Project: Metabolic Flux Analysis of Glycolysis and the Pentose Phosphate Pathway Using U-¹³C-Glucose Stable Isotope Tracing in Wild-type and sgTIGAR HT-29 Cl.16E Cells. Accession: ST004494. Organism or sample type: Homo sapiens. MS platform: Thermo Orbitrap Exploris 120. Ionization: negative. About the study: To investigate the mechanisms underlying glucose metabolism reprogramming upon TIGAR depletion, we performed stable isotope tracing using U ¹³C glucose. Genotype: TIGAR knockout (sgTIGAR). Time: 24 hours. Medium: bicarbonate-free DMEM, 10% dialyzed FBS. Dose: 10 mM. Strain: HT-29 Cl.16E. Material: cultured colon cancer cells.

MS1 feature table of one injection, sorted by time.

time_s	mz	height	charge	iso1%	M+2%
24	829.620	7.4e5	-	-	-
24	277.145	7.0e5	-	-	-
24	851.696	6.5e5	-	-	-
24	778.584	6.4e5	-	-	-
24	653.265	6.4e5	-	-	-
24	353.210	6.2e5	-	-	-
24	810.628	5.6e5	1	59	-
24	824.675	4.3e5	-	-	-
24	791.558	1.7e6	-	-	-
24	793.571	1.5e6	1	54	30
24	818.591	1.5e6	-	-	-
24	830.624	1.3e6	-	-	-
24	837.650	9.4e5	1	42	-
24	791.628	8.0e5	-	-	-
24	828.616	7.3e5	-	-	-
24	789.548	6.9e5	-	-	-
24	848.620	6.3e5	-	-	-
24	849.624	6.3e5	-	-	-
24	422.328	6.2e5	-	-	-
24	818.652	6.2e5	-	-	-
24	846.613	5.8e5	-	-	-
24	152.035	5.6e5	-	-	-
24	269.271	5.3e5	-	-	-
24	800.585	5.2e5	-	-	-
24	774.543	4.7e5	-	-	-
24	772.528	4.5e5	-	-	-
24	340.210	4.3e5	-	-	-
24	761.562	3.8e5	-	-	-
24	321.220	3.3e5	-	-	-
24	844.608	1.9e6	-	-	-
24	831.627	1.5e6	-	-	-
24	722.514	1.4e6	-	-	-
24	832.630	1.4e6	-	-	-
24	267.264	9.7e5	-	-	-
24	764.523	8.5e5	-	-	-
24	203.082	7.9e5	-	-	-
24	165.041	7.3e5	-	-	-
24	268.277	5.8e5	-	-	-
24	801.590	5.4e5	-	-	-
24	238.072	5.4e5	-	-	-
24	239.202	4.6e5	-	-	-
24	737.555	4.6e5	-	-	-
24	335.220	4.0e5	-	-	-
24	381.134	3.8e5	-	-	-
24	73.030	3.7e5	-	-	-
24	237.235	3.4e5	-	-	-
24	193.087	3.2e5	-	-	-
24	257.139	3.0e5	-	-	-
24	723.217	2.9e5	-	-	-
24	805.572	2.7e5	-	-	-
24	321.244	2.0e5	-	-	-
24	735.548	2.0e5	-	-	-
25	804.606	1.4e6	-	-	-
25	779.587	1.2e6	-	-	-
25	748.528	1.1e6	1	53	32
25	241.249	6.7e5	-	-	-
25	372.275	5.4e5	-	-	-
25	85.004	4.5e5	-	-	-
25	766.541	4.4e5	-	-	-
25	773.566	2.8e5	-	-	-
25	312.255	2.7e5	-	-	-
25	356.263	1.9e6	1	29	-
25	299.259	1.8e6	1	18	-
25	370.278	1.7e6	-	-	-
25	354.247	1.4e6	1	34	-
25	793.636	7.3e5	-	-	-
25	299.149	6.8e5	-	-	-
25	763.569	6.6e5	-	-	-
25	309.205	6.5e5	-	-	-
25	774.567	6.4e5	-	-	-
25	849.687	5.9e5	-	-	-
25	112.052	5.3e5	-	-	-
25	795.644	5.1e5	-	-	-
25	765.577	5.1e5	-	-	-
25	788.523	4.1e5	-	-	-
25	742.540	4.0e5	-	-	-
25	822.601	3.6e5	1	67	-
25	299.026	3.2e5	-	-	-
25	748.551	3.0e5	-	-	-
25	751.539	3.0e5	-	-	-
25	740.523	2.7e5	-	-	-
25	213.186	1.7e6	1	12	-
25	817.580	1.7e6	-	-	-
25	802.597	1.4e6	-	-	-
25	357.150	1.3e6	1	26	-
25	776.580	1.3e6	-	-	-
25	821.663	1.3e6	1	57	88
25	777.581	1.1e6	-	-	-
25	762.508	9.3e5	1	47	-
25	217.976	8.9e5	-	-	-
25	239.242	6.0e5	-	-	-
25	825.678	5.3e5	-	-	-
25	283.111	4.4e5	-	-	-
25	781.595	4.4e5	-	-	-
25	298.130	4.3e5	-	-	-
25	341.275	4.1e5	-	-	-
25	762.567	3.4e5	-	-	-
25	815.639	3.4e5	-	-	-
25	764.544	3.0e5	-	-	-
25	725.523	2.5e5	-	-	-
